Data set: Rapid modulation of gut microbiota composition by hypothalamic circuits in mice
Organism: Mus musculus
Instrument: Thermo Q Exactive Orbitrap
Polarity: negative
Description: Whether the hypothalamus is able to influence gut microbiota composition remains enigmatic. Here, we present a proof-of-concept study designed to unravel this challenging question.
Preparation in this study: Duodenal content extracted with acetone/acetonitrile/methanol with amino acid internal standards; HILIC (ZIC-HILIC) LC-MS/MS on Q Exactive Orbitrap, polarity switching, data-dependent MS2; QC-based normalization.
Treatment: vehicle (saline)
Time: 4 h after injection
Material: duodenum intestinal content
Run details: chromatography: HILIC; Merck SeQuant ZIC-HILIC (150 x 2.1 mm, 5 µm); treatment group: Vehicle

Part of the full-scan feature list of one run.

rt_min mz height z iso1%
10.77 91.0044 2.2e8 1 0
10.77 92.0077 4.8e6 - -
10.77 130.0885 4.3e6 1 5
10.77 118.9320 1.1e6 - -
10.77 116.0730 9.3e5 - -
10.83 128.9609 1.5e8 1 2
10.83 296.8823 1.2e7 1 4
10.83 212.9216 1.0e7 1 3
10.83 380.8438 5.3e6 1 7
10.83 464.8048 2.1e6 - -
10.83 548.7651 1.2e6 - -
10.88 128.9558 9.9e5 - -
10.93 207.9694 2.6e7 - -
10.93 286.9776 8.0e6 - -
10.93 148.0450 1.8e6 - -
10.93 164.0727 1.4e6 1 9
10.99 124.0086 2.3e8 1 2
10.99 249.0221 1.8e7 - -
10.99 125.0080 1.9e6 - -
10.99 125.0056 8.9e5 - -
11.09 130.0521 1.5e6 - -
11.09 160.0626 1.2e6 - -
11.15 118.0523 9.6e7 1 0
11.15 123.0627 1.3e7 - -
11.15 89.0251 6.2e6 - -
11.15 119.0555 4.4e6 1 13
11.15 61.9883 4.3e6 - -
11.15 135.0320 2.8e6 - -
11.15 231.9320 2.6e6 - -
11.15 173.0100 2.4e6 1 8
11.15 154.9997 1.7e6 1 7
11.15 215.1041 1.7e6 - -
11.15 72.0092 1.2e6 - -
11.15 331.1624 1.1e6 - -
11.20 133.0155 3.0e7 1 4
11.20 196.0293 2.4e6 - -
11.20 256.0497 1.6e6 - -
11.25 88.0410 2.6e7 1 3
11.30 130.0635 1.1e8 1 4
11.30 245.0433 1.6e7 1 5
